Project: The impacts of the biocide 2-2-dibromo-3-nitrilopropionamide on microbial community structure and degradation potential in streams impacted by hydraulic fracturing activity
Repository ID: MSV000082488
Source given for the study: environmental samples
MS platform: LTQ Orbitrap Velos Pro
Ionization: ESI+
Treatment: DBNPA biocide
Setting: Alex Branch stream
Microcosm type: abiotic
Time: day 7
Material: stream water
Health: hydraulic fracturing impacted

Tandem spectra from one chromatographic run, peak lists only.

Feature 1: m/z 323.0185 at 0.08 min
(323.0186,100)
(305.0276,6)
(304.0242,30)
(295.0237,18)
(251.0340,13)
(223.0388,1)
(175.0026,1)

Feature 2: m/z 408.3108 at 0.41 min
(390.9109,17)
(389.8054,100)
(378.3712,4)
(363.2529,28)
(362.8900,7)
(338.0646,4)
(315.3628,4)
(260.9226,4)
(251.0490,4)
(241.1865,4)
(199.8258,4)
(188.9721,3)
(186.9948,5)
(130.1153,4)
(120.0235,7)

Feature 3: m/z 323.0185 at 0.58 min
(323.0186,100)
(305.0276,7)
(304.0242,36)
(295.0238,17)
(251.0340,13)
(223.0389,1)
(175.0022,1)

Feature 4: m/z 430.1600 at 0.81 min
(421.2365,3)
(418.1251,2)
(413.0770,18)
(411.7539,6)
(392.7067,2)
(385.1031,96)
(377.7660,3)
(368.0758,7)
(360.0291,3)
(359.8639,2)
(342.0172,14)
(341.0190,3)
(320.9191,100)
(319.9259,9)
(318.9222,60)
(293.0223,3)
(263.1334,2)
(255.1595,2)
(232.2257,2)
(220.8153,2)
(214.7876,2)
(210.9506,9)
(208.9533,23)
(191.1112,2)
(151.0406,2)
(136.9085,3)
(132.8754,2)
(131.0212,2)
(120.0237,4)
(114.9825,3)
(107.9629,3)

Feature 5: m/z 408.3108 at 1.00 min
(391.1607,5)
(390.9114,15)
(389.8055,100)
(363.2528,34)
(362.8885,9)
(319.0230,5)
(261.0914,4)
(251.0472,8)
(162.0396,4)
(120.0240,7)
(107.9601,4)
(106.9188,4)
(102.9081,4)

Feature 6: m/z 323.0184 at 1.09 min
(323.0186,100)
(305.0276,6)
(304.0242,34)
(295.0238,17)
(251.0340,13)
(223.0391,1)

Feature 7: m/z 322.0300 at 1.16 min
(322.0347,8)
(305.0278,2)
(304.0241,100)
(303.0400,2)
(295.0237,24)
(251.0339,17)
(223.0386,1)

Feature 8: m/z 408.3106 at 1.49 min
(392.2680,4)
(391.1619,7)
(390.9106,18)
(389.8053,100)
(363.2524,37)
(363.1763,5)
(323.7271,5)
(296.0798,4)
(288.1894,4)
(279.7851,4)
(251.0468,9)
(236.0904,4)
(219.7484,4)
(168.2205,4)
(160.9589,4)
(124.0047,4)
(120.9169,5)
(120.0235,8)
(103.9888,3)

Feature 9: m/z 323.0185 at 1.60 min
(323.0186,100)
(305.0276,5)
(304.0242,32)
(295.0238,16)
(251.0340,12)
(223.0390,1)
(175.0024,1)

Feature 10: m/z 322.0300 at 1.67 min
(322.0347,8)
(305.0276,3)
(304.0241,100)
(303.0399,2)
(295.0238,28)
(251.0340,20)
(223.0388,2)
(175.0017,1)

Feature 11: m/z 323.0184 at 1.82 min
(323.0186,100)
(305.0276,2)
(295.0237,18)
(251.0340,13)
(223.0388,1)

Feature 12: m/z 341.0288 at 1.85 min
(335.8467,2)
(332.2563,2)
(331.7551,6)
(331.2542,18)
(325.9874,2)
(324.9866,35)
(323.2324,2)
(323.1964,19)
(323.0377,39)
(323.0188,100)
(322.2480,3)
(322.0703,4)
(322.0347,8)
(318.3649,1)
(312.0509,3)
(284.0196,2)
(283.9531,2)
(277.2296,10)
(276.7277,23)
(256.7869,1)
(242.9938,3)
(227.1756,4)
(226.7970,1)
(214.9192,2)
(213.1962,1)
(211.1524,2)
(210.1489,7)
(201.8763,1)
(183.8913,1)
(182.8114,1)
(156.8020,2)
(154.0161,2)
(126.9947,2)
(121.8875,1)
(120.0236,9)
(84.9785,1)

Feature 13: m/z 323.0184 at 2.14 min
(323.0185,100)
(305.0276,3)
(304.0241,20)
(295.0237,17)
(251.0340,13)
(223.0389,1)
(175.0024,1)

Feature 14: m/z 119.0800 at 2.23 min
(117.0070,23)
(100.9319,30)
(93.0454,22)
(91.0542,100)
(89.9350,21)
(87.9848,20)
(81.0868,22)
(75.0376,22)
(74.9527,50)
(62.9325,21)
(57.0102,24)

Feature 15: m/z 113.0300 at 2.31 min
(95.9558,31)
(95.0855,39)
(95.0491,85)
(90.0766,27)
(85.1189,34)
(80.9229,32)
(76.0053,27)
(64.9926,29)
(63.0714,26)
(58.9872,28)
(58.0885,32)
(57.0209,100)

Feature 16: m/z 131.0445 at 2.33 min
(120.0236,9)
(114.0424,2)
(113.0345,3)
(112.9558,100)
(108.9818,2)
(105.9345,3)
(98.0474,7)
(97.9246,2)
(96.0986,2)
(91.1198,2)
(89.9400,3)
(80.9094,2)
(55.0797,2)

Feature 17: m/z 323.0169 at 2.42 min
(323.0185,100)
(305.0275,2)
(295.0237,17)
(251.0339,12)
(223.0389,1)

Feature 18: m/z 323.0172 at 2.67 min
(323.0188,100)
(305.0278,3)
(304.0244,18)
(295.0240,17)
(251.0342,12)
(223.0391,1)
(175.0025,1)

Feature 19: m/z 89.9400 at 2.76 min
(88.0040,8)
(87.0942,6)
(87.0040,36)
(83.9958,9)
(82.9965,83)
(77.9986,100)
(72.9341,7)
(72.0443,10)
(68.9934,20)
(64.8822,6)

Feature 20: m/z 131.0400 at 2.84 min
(120.0238,8)
(114.0550,4)
(113.0348,6)
(112.9559,100)
(110.9883,3)
(108.8816,3)
(105.9790,3)
(98.0475,11)
(70.9733,3)
(64.9424,3)
(61.9214,4)
(50.0269,2)

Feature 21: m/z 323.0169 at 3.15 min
(323.0187,100)
(305.0278,3)
(304.0244,20)
(295.0239,17)
(251.0341,13)
(223.0390,1)
(175.0025,1)

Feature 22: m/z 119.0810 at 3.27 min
(101.0353,27)
(100.9320,36)
(91.0541,100)
(74.9528,59)
(57.0574,17)
(55.9384,22)
(50.0330,19)

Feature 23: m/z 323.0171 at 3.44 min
(323.0190,100)
(305.0279,2)
(295.0241,18)
(251.0342,14)
(223.0391,1)

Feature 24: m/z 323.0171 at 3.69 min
(323.0189,100)
(305.0279,3)
(304.0245,21)
(295.0241,16)
(251.0343,12)
(223.0392,1)
(175.0025,1)

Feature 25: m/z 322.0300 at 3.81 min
(305.0280,5)
(304.0245,100)
(295.0241,56)
(251.0343,44)
(223.0391,5)
(175.0022,1)

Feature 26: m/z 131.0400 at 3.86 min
(120.0237,9)
(112.9559,100)
(105.9349,3)
(98.0476,5)
(61.9843,2)

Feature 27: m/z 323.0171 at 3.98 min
(323.0190,100)
(305.0280,2)
(295.0241,21)
(251.0343,16)
(223.0392,1)

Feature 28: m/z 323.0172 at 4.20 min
(323.0190,100)
(305.0280,3)
(304.0246,23)
(295.0242,16)
(251.0343,12)
(223.0392,1)
(175.0028,1)

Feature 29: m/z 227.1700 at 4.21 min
(218.1702,4)
(213.1781,14)
(209.1649,100)
(117.1387,2)
(100.1121,8)

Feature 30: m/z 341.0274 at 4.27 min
(341.0275,1)
(332.2576,6)
(331.7560,32)
(331.2545,61)
(324.9868,37)
(324.2001,2)
(323.2355,3)
(323.1967,21)
(323.0381,46)
(323.0191,74)
(322.2498,5)
(322.0715,4)
(322.0352,21)
(312.0509,5)
(296.0273,2)
(294.0402,5)
(277.7317,5)
(277.2298,29)
(276.7281,100)
(267.7233,2)
(242.9940,4)
(242.9227,3)
(228.1781,2)
(228.1600,7)
(227.1757,17)
(226.1446,2)
(211.1525,4)
(210.1492,31)
(209.1665,2)
(196.8499,1)
(182.1549,1)
(138.8773,1)
(123.9452,2)
(120.9626,1)
(120.0238,25)
(116.0402,1)

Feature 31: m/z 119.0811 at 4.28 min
(105.9349,28)
(91.0542,100)
(83.0716,27)
(74.9528,60)
(54.9629,20)
(53.9843,23)
(52.0401,19)

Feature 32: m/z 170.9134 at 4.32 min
(170.9140,78)
(168.9210,3)
(156.0933,3)
(155.9742,3)
(153.0914,3)
(153.0780,3)
(152.9786,3)
(152.9033,15)
(129.9585,6)
(124.9764,6)
(120.0236,100)
(119.9510,5)
(117.0486,2)
(106.0500,2)
(105.9349,5)
(105.0220,2)
(100.0763,4)
(85.8887,2)
(75.9038,2)
(71.0854,3)
(66.9221,3)

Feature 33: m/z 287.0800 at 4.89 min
(277.1193,4)
(274.0249,4)
(269.1861,15)
(269.1494,39)
(267.1523,4)
(242.1388,80)
(224.1273,5)
(223.7917,3)
(198.1489,6)
(194.2219,4)
(184.0502,4)
(182.9435,4)
(178.8941,3)
(177.0676,100)
(161.9674,3)
(154.8432,4)
(148.9678,3)
(137.9742,4)
(117.9102,4)
(114.0914,33)

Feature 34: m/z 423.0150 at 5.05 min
(413.8951,5)
(405.8398,19)
(404.8465,62)
(395.7983,6)
(394.7953,22)
(358.3512,5)
(356.2370,5)
(324.8806,9)
(317.9893,5)
(315.2356,6)
(298.0315,8)
(296.0327,5)
(267.0773,6)
(245.2398,6)
(244.9769,5)
(233.8561,7)
(229.0742,5)
(209.2189,4)
(195.8423,5)
(173.0473,59)
(171.0492,100)
(146.8752,6)
(123.0984,5)

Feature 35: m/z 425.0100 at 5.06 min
(407.1166,3)
(406.8938,48)
(406.8360,100)
(402.3723,4)
(353.1973,4)
(344.9381,87)
(326.9276,71)
(311.0740,3)
(307.2017,4)
(300.0291,6)
(298.0322,8)
(272.8362,3)
(205.0038,3)
(203.0921,4)
(186.1407,3)
(183.9044,3)
(173.0472,79)
(171.0493,31)
(115.1437,3)

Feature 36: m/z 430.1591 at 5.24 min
(422.8563,2)
(419.3153,1)
(412.8904,3)
(412.0661,2)
(411.9509,2)
(411.9115,2)
(405.8392,1)
(404.8465,26)
(403.8506,4)
(387.8283,2)
(386.8963,3)
(386.8358,33)
(385.8387,4)
(385.1031,100)
(384.9217,3)
(384.9002,3)
(384.7670,4)
(371.4065,1)
(368.8857,9)
(368.0761,9)
(367.8906,3)
(367.0927,2)
(350.8757,12)
(349.8796,4)
(342.0206,1)
(326.7585,1)
(320.9196,3)
(304.7635,1)
(294.6881,1)
(268.7333,1)
(227.9880,1)
(189.9990,1)

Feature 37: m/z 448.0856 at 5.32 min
(430.8412,100)
(429.9575,37)
(429.8461,92)
(429.8073,23)
(429.2867,16)
(429.0733,23)
(424.2234,12)
(404.1176,16)
(403.2324,15)
(403.0934,13)
(403.0505,13)
(402.9055,25)
(385.0745,27)
(384.9229,79)
(384.9026,67)
(376.0240,12)
(371.2174,10)
(355.3225,12)
(351.9895,33)
(349.9979,41)
(349.9852,39)
(336.3168,11)
(333.7953,9)
(222.7895,9)
(182.0850,11)
(129.8491,10)

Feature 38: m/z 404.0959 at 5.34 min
(386.9510,14)
(386.8363,61)
(385.0387,4)
(368.9415,12)
(362.3662,4)
(360.9159,5)
(360.0800,10)
(360.0596,80)
(359.9051,100)
(359.0593,17)
(353.3616,3)
(341.8935,5)
(326.6924,3)
(324.8801,32)
(306.9867,6)
(298.7027,3)
(289.7203,4)
(287.8607,3)
(277.9811,3)
(277.7800,3)
(246.9588,3)
(246.1119,3)
(221.0484,3)
(217.8646,3)
(211.7657,3)
(195.2322,3)
(177.9364,3)
(144.1391,3)
(134.8854,3)
(131.1663,3)

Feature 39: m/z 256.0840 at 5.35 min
(244.2775,3)
(240.1230,100)
(239.1394,10)
(239.1138,7)
(238.9172,79)
(229.9664,13)
(229.1230,3)
(228.9703,10)
(212.1276,7)
(193.9056,3)
(175.7922,3)
(117.1426,4)
(104.1284,3)
(98.9940,4)
(98.0117,3)
(90.0241,4)
(79.9654,3)
(78.9849,4)
(61.0382,3)

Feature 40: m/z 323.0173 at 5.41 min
(323.0190,100)
(305.0278,16)
(304.0244,90)
(295.0240,11)
(251.0342,8)
